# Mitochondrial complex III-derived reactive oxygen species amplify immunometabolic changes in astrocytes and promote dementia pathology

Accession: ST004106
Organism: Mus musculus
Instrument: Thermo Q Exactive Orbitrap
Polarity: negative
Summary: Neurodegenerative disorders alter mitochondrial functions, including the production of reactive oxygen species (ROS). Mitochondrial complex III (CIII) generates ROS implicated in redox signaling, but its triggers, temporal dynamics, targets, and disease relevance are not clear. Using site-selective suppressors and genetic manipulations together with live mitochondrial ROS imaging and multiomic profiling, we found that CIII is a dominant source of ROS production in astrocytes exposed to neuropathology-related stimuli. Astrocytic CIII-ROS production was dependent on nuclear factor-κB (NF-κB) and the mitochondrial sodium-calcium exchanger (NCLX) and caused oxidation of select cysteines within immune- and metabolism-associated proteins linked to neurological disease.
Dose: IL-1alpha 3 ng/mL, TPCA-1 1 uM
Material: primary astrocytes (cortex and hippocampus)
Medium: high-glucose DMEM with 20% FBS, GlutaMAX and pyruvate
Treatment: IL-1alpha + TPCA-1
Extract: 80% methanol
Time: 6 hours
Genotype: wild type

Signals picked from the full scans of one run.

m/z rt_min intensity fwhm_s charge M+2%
155.002 7.99 6.1e5 11 - -
101.024 7.99 4.1e5 16 - -
89.024 8.01 1.3e8 9 1 1
90.028 8.01 4.5e6 15 1 1
171.027 8.01 9.7e5 16 1 -
201.038 8.01 5.8e5 11 1 -
112.999 8.04 7.3e5 121 1 -
127.015 8.04 4.2e5 90 - -
89.024 8.08 1.2e8 6 - -
116.072 8.08 1.2e6 4 - -
89.024 8.14 7.1e7 5 - -
89.024 8.24 4.4e7 12 - -
198.075 8.24 5.6e5 16 - -
155.002 8.26 6.5e5 15 - -
258.083 8.28 1.2e6 15 1 13
116.072 8.30 3.5e7 15 1 -
117.075 8.30 2.0e6 15 1 -
151.026 8.35 6.9e5 5 - -
114.056 8.39 2.7e6 15 1 -
146.966 8.41 1.5e6 24 - -
155.002 8.41 6.7e5 16 - -
128.035 8.49 9.6e6 20 1 1
151.061 8.49 1.1e6 16 1 -
201.025 8.53 9.6e6 220 1 14
343.037 8.58 5.3e5 88 1 28
127.015 8.58 4.2e5 35 - -
151.026 8.60 3.2e6 19 1 -
89.024 8.70 9.1e6 6 - -
187.010 8.70 4.3e5 21 1 16
155.002 8.77 7.1e5 16 - -
89.024 8.83 8.2e6 6 - -
242.052 8.87 2.2e6 23 1 -
367.105 8.89 8.0e6 15 1 3
366.108 8.89 2.1e6 15 - -
143.035 8.89 8.0e5 11 - -
222.134 8.91 3.1e6 10 1 1
360.130 8.91 1.3e6 13 1 4
343.187 8.91 6.4e5 11 1 -
146.046 8.97 2.2e6 12 1 -
326.109 8.97 4.6e5 12 1 -
180.066 8.99 1.4e7 17 - -
89.024 8.99 8.2e6 9 - -
179.056 8.99 6.1e6 18 1 1
113.024 8.99 1.6e6 20 - -
161.045 8.99 1.1e6 20 1 8
143.035 8.99 1.1e6 11 1 -
262.069 8.99 6.7e5 21 1 -
71.014 8.99 6.2e5 20 1 -
322.078 8.99 5.3e5 20 - -
134.047 8.99 5.0e5 101 1 9
131.035 8.99 4.9e5 16 1 -
127.015 8.99 4.7e5 45 - -
215.033 9.01 8.3e6 21 1 32
112.999 9.01 7.3e5 80 - -
88.004 9.03 5.5e5 141 1 -
124.040 9.05 7.8e5 41 - -
155.002 9.05 7.5e5 17 - -
117.019 9.05 4.6e5 137 - -
321.067 9.05 4.2e5 22 - -
189.040 9.07 1.2e6 16 - -
124.991 9.07 7.3e5 15 1 4
126.905 9.07 5.3e5 18 - -
89.024 9.11 7.0e6 13 - -
155.002 9.18 6.8e5 10 - -
89.024 9.26 3.9e6 6 - -
157.036 9.31 3.0e6 17 1 1
181.072 9.35 1.2e7 10 1 1
217.048 9.37 3.3e6 16 1 32
371.136 9.37 1.2e6 9 1 3
244.067 9.37 9.5e5 16 1 2
155.002 9.57 7.9e5 18 - -
369.120 9.59 4.7e5 18 - -
89.024 9.65 7.5e6 6 - -
321.067 9.69 4.9e5 16 1 14
85.029 9.69 4.8e5 9 - -
127.015 9.69 4.4e5 10 - -
116.072 9.71 9.7e5 7 - -
115.040 9.71 4.2e5 7 - -
124.040 9.73 8.7e5 7 - -
128.010 9.73 6.2e5 24 1 -
398.119 9.73 4.2e5 18 1 -
105.019 9.75 8.0e5 11 1 -
139.984 9.75 4.4e5 6 - -
71.014 9.77 2.1e6 13 - -
125.024 9.77 5.3e5 10 - -
161.045 9.83 4.8e6 15 - -
316.116 9.85 1.8e7 14 1 2
242.080 9.85 4.5e6 14 1 1
310.114 9.85 3.9e6 10 1 2
130.051 9.85 2.6e6 13 1 -
139.984 9.85 8.1e5 14 - -
85.029 9.85 6.1e5 12 - -
292.072 9.85 5.8e5 14 1 29
302.101 9.85 4.0e5 13 - -
179.056 9.87 3.3e7 19 - -
89.024 9.87 1.4e7 7 - -
130.087 9.87 1.0e6 21 - -
112.999 9.87 7.3e5 21 - -
124.040 9.89 9.2e5 18 - -
310.125 9.91 2.0e6 14 1 3
130.062 9.93 1.8e6 13 1 -
125.024 9.93 7.5e5 10 - -
122.025 9.93 4.9e5 45 - -
127.015 9.93 4.8e5 15 1 -
135.045 9.93 4.7e5 70 - -
89.024 9.95 1.5e7 10 - -
88.040 9.95 4.9e6 7 - -
387.165 9.95 6.9e5 13 1 -
85.029 9.95 5.8e5 6 - -
101.024 9.97 5.0e6 23 - -
143.035 9.97 4.4e6 23 - -
71.014 9.97 2.5e6 12 - -
74.025 9.97 4.2e5 5 - -
154.062 9.99 2.2e7 5 - -
128.035 10.07 3.1e6 43 - -
130.087 10.07 1.3e6 12 - -
124.040 10.07 1.2e6 19 1 -
116.072 10.07 1.2e6 23 1 -
277.033 10.07 1.1e6 15 - -
122.025 10.07 6.5e5 15 1 -
127.015 10.07 5.9e5 71 - -
115.040 10.07 5.8e5 31 - -
260.062 10.07 4.2e5 17 - -
222.070 10.07 4.1e5 30 - -
89.024 10.09 2.3e7 8 1 1
161.045 10.09 1.0e7 6 1 1
71.014 10.09 5.1e6 7 1 -
125.024 10.09 1.1e6 9 - -
134.047 10.09 4.7e5 37 - -
118.051 10.11 1.1e8 7 1 1
154.062 10.11 9.3e7 6 1 -
179.056 10.11 5.8e7 13 1 -
298.114 10.11 5.2e7 8 1 2
135.030 10.11 3.7e7 11 1 1
367.104 10.11 1.7e7 5 1 2
378.151 10.11 1.7e7 6 1 2
119.035 10.11 1.3e7 38 - -
113.024 10.11 1.3e7 26 1 -
101.024 10.11 9.9e6 8 1 -
239.077 10.11 9.0e6 36 1 2
334.125 10.11 8.7e6 7 1 3
143.035 10.11 8.6e6 15 1 -
242.051 10.11 5.1e6 5 - -
119.054 10.11 4.6e6 7 1 -
366.108 10.11 4.4e6 5 - -
268.103 10.11 3.4e6 7 1 2
167.021 10.11 3.3e6 5 - -
131.035 10.11 3.2e6 25 1 -
149.045 10.11 2.2e6 37 1 -
87.009 10.11 2.2e6 12 1 -
547.168 10.11 1.7e6 6 1 -
74.025 10.11 1.6e6 7 - -
323.079 10.11 1.4e6 11 1 -
200.054 10.11 1.3e6 9 1 -
218.033 10.11 1.2e6 5 - -
85.029 10.11 1.2e6 15 - -
155.059 10.11 1.0e6 5 1 -
72.009 10.11 1.0e6 7 - -
315.093 10.11 9.0e5 12 - -
114.028 10.11 7.6e5 30 - -
306.100 10.11 6.2e5 5 - -
95.014 10.11 6.1e5 27 - -
236.065 10.11 6.1e5 14 - -
287.052 10.11 5.7e5 6 - -
75.009 10.11 5.7e5 42 - -
331.113 10.11 5.7e5 6 1 -
225.061 10.11 5.0e5 37 1 -
217.036 10.11 4.6e5 5 - -
162.077 10.11 4.4e5 6 - -
546.171 10.11 4.1e5 5 - -
165.040 10.13 9.0e5 5 - -
89.044 10.13 8.6e5 13 - -
88.040 10.17 2.4e7 17 1 -
89.024 10.17 2.3e7 12 - -
128.035 10.17 1.9e6 8 - -
179.056 10.19 5.5e7 7 - -
87.009 10.19 1.9e6 11 - -
130.087 10.19 1.1e6 5 - -
181.060 10.19 7.9e5 33 - -
120.038 10.19 6.1e5 38 - -
88.040 10.21 1.4e7 7 - -
101.024 10.21 7.8e6 8 - -
245.043 10.21 4.9e6 7 1 2
368.108 10.21 1.8e6 7 - -
194.049 10.21 5.8e5 7 1 -
546.171 10.21 4.6e5 7 - -
116.928 10.21 4.6e5 7 - -
359.119 10.21 4.5e5 6 - -
288.076 10.23 1.3e7 7 1 4
141.017 10.23 3.7e6 13 1 -
165.040 10.23 2.3e6 6 1 3
125.024 10.23 1.2e6 12 1 -
167.021 10.25 1.3e7 13 1 1
108.012 10.25 8.2e6 7 - -
221.066 10.25 4.2e6 31 - -
130.087 10.25 1.1e6 6 - -
323.079 10.25 7.0e5 10 - -
190.015 10.25 6.0e5 7 - -
155.002 10.29 1.5e6 44 - -
335.049 10.29 7.7e5 7 1 -
122.025 10.29 7.0e5 17 - -
292.036 10.31 4.1e5 5 - -
215.033 10.35 2.2e8 6 1 33
96.970 10.35 7.1e6 6 - -
135.030 10.35 3.5e6 5 - -
98.967 10.35 2.0e6 5 - -
319.006 10.35 2.0e6 5 1 33
283.030 10.35 7.2e5 9 - -
209.934 10.35 6.9e5 5 - -
217.018 10.35 5.4e5 5 - -
286.912 10.35 4.6e5 5 - -
318.009 10.35 4.3e5 9 - -
203.932 10.35 4.1e5 5 - -
217.021 10.35 4.1e5 6 - -
201.935 10.37 4.0e5 6 - -
112.999 10.39 1.8e6 50 - -
197.022 10.39 1.7e6 15 - -
70.946 10.41 1.2e6 6 - -
199.019 10.41 4.7e5 16 - -
154.062 10.45 5.7e6 6 - -
280.103 10.45 4.1e6 12 1 -
142.973 10.45 1.0e6 22 - -
250.093 10.45 8.8e5 12 1 -
160.061 10.45 6.7e5 14 - -
128.055 10.45 5.9e5 5 - -
145.107 10.45 5.3e5 4 - -
128.010 10.45 4.4e5 12 - -
124.007 10.47 1.6e8 11 1 4
125.011 10.47 3.4e6 12 - -
70.946 10.47 1.4e6 6 - -
125.007 10.47 1.3e6 12 - -
289.123 10.47 1.1e6 13 1 -
112.986 10.47 4.5e5 20 - -
89.024 10.49 2.0e6 6 - -
145.055 10.51 4.6e6 9 - -
146.059 10.51 4.3e6 6 - -
249.022 10.51 3.8e6 11 1 -
72.943 10.51 2.0e6 16 - -
145.053 10.51 1.6e6 12 - -
124.002 10.51 1.3e6 12 - -
94.990 10.51 1.2e6 20 - -
145.107 10.51 1.1e6 6 - -
124.011 10.51 8.2e5 12 1 -
152.936 10.51 7.0e5 39 - -
74.940 10.51 6.2e5 16 - -
87.972 10.51 6.0e5 25 - -
125.004 10.51 6.0e5 14 - -
396.006 10.51 5.6e5 9 - -
181.038 10.53 1.6e7 9 1 34
70.946 10.53 1.5e6 11 - -
96.987 10.53 5.1e5 31 - -
82.954 10.55 1.5e6 7 - -
145.062 10.57 6.3e8 11 1 1
127.051 10.57 2.0e7 11 1 -
308.098 10.57 1.6e7 9 1 2
288.120 10.57 1.0e7 13 - -
154.062 10.57 5.8e6 15 - -
176.056 10.57 5.4e6 13 1 -
146.059 10.57 4.4e6 7 1 -
118.051 10.57 3.7e6 5 - -
80.917 10.57 2.5e6 11 - -
271.004 10.57 2.3e6 12 - -
89.024 10.57 2.0e6 8 - -
238.984 10.57 1.8e6 15 1 76
198.954 10.57 1.5e6 27 - -
125.035 10.57 1.4e6 13 1 3
181.966 10.57 1.3e6 15 - -
140.976 10.57 1.1e6 24 - -
109.041 10.57 9.5e5 13 1 -
158.046 10.57 8.2e5 14 - -
275.054 10.57 6.7e5 18 - -
193.979 10.57 6.3e5 21 - -
344.075 10.57 6.1e5 9 1 32
154.933 10.57 5.4e5 38 - -
101.072 10.57 4.4e5 13 - -
89.970 10.57 4.4e5 21 - -
183.963 10.57 4.2e5 15 - -
290.088 10.57 4.2e5 14 - -
199.001 10.57 4.0e5 12 - -
226.986 10.58 1.1e6 8 - -
224.988 10.58 1.0e6 8 - -
98.967 10.58 8.1e5 13 - -
195.976 10.58 7.5e5 22 - -
258.921 10.58 6.2e5 20 - -
203.020 10.58 4.2e5 11 - -
78.919 10.60 2.2e6 7 - -
126.003 10.62 2.1e6 5 - -
276.931 10.62 4.4e5 22 - -
130.889 10.64 1.2e7 31 1 40
128.892 10.66 1.0e7 31 1 -
94.925 10.66 1.5e6 14 - -
134.884 10.66 8.2e5 20 - -
94.990 10.68 8.8e5 17 - -
329.922 10.76 5.0e5 20 - -
131.046 10.78 5.1e6 13 1 -
698.078 10.78 1.1e6 12 1 34
540.053 10.78 7.1e5 12 1 -
576.030 10.78 6.2e5 12 1 35
330.919 10.80 1.9e6 22 1 43
252.941 10.80 1.4e6 25 - -
190.892 10.80 6.0e5 15 1 82
254.938 10.80 5.6e5 25 - -
234.931 10.80 4.5e5 29 - -
113.036 10.80 4.3e5 13 - -
104.035 10.82 3.0e7 4 - -
195.051 10.82 1.4e7 14 1 -
92.928 10.82 3.2e6 25 - -
94.925 10.82 2.4e6 14 - -
161.057 10.82 2.2e6 12 1 -
162.842 10.82 1.3e6 8 - -
164.839 10.82 1.2e6 8 - -
312.908 10.82 1.1e6 25 1 47
134.943 10.82 8.2e5 15 - -
72.009 10.82 6.0e5 5 - -
166.835 10.82 4.9e5 7 - -
118.051 10.84 4.9e6 8 - -
225.099 10.84 4.9e6 12 1 -
132.946 10.84 2.2e6 15 - -
174.947 10.84 1.6e6 13 - -
307.971 10.84 8.2e5 9 1 81
96.922 10.84 4.3e5 21 - -
299.024 10.84 4.3e5 9 - -
187.072 10.86 1.6e6 11 1 -
136.891 10.86 7.7e5 29 - -
318.076 10.86 7.0e5 11 - -
214.048 10.88 2.6e7 12 1 1
307.114 10.88 1.7e7 12 1 2
154.062 10.88 9.0e6 17 - -
165.040 10.88 4.2e6 13 1 -
282.065 10.88 2.7e6 13 1 7
134.895 10.88 2.5e6 26 - -
343.091 10.88 2.0e6 11 1 33
104.031 10.88 5.2e5 13 - -
148.061 10.88 5.2e5 11 - -
429.104 10.88 4.4e5 9 - -
186.052 10.88 4.0e5 11 - -
208.934 10.90 1.5e7 11 - -
96.970 10.90 1.3e7 11 1 29
210.931 10.90 6.5e6 11 - -
82.954 10.90 2.9e6 12 - -
318.041 10.90 2.0e6 13 1 37
209.934 10.90 1.4e6 11 1 42
84.951 10.90 1.1e6 19 - -
104.039 10.90 8.9e5 9 - -
88.004 10.90 7.9e5 93 - -
98.949 10.90 6.9e5 19 - -
74.025 10.92 3.6e6 12 - -
140.012 10.92 2.3e6 9 - -
272.007 10.92 1.6e6 11 1 35
286.912 10.92 7.8e5 12 - -
172.958 10.92 5.7e5 26 - -
104.035 10.94 1.3e8 9 1 1
96.970 10.94 1.1e7 15 1 32
105.038 10.94 4.5e6 11 - -
377.085 10.94 3.3e6 14 1 32
72.009 10.94 1.8e6 8 - -
160.061 10.94 1.8e6 12 1 -
270.065 10.94 1.3e6 9 1 5
197.958 10.94 8.2e5 18 1 64
142.009 10.94 7.9e5 9 - -
161.994 10.96 8.3e5 10 - -
305.045 10.96 6.4e5 18 - -
376.101 10.96 4.6e5 14 - -
116.035 10.98 7.4e5 20 - -
272.054 10.98 5.2e5 11 - -
236.077 11.00 2.3e6 11 1 -
217.063 11.00 1.8e6 10 1 -
88.040 11.00 1.1e6 43 - -
155.002 11.00 8.4e5 19 - -
216.067 11.00 4.9e5 7 - -
174.088 11.02 8.0e6 12 1 1
131.082 11.02 2.4e6 12 1 -
210.065 11.02 1.3e6 12 1 35
130.957 11.02 8.8e5 14 - -
101.024 11.06 5.4e5 27 - -
176.981 11.06 4.0e5 49 - -
146.046 11.08 3.2e6 6 - -
155.002 11.08 9.8e5 5 - -
249.055 11.08 9.0e5 13 1 4
116.072 11.08 4.2e5 38 - -
266.088 11.10 1.9e6 17 1 2
218.035 11.12 6.4e6 12 1 33
124.040 11.12 8.7e5 26 - -
168.043 11.14 1.1e7 13 1 -
217.083 11.14 8.3e5 12 1 -
274.104 11.14 7.8e5 12 1 -
401.101 11.14 4.4e5 10 1 33
242.080 11.16 1.3e7 12 1 1
89.024 11.16 2.6e6 118 - -
489.142 11.20 6.7e5 13 1 -
112.999 11.22 8.4e5 85 - -
306.076 11.24 8.0e7 18 1 4
155.002 11.24 1.2e6 10 - -
130.087 11.24 5.5e5 36 - -
119.035 11.26 2.6e6 39 - -
390.038 11.26 8.5e5 12 1 33
248.033 11.26 4.6e5 17 1 -
141.017 11.28 1.6e6 25 - -
124.040 11.28 9.0e5 12 - -
306.058 11.28 5.7e5 18 - -
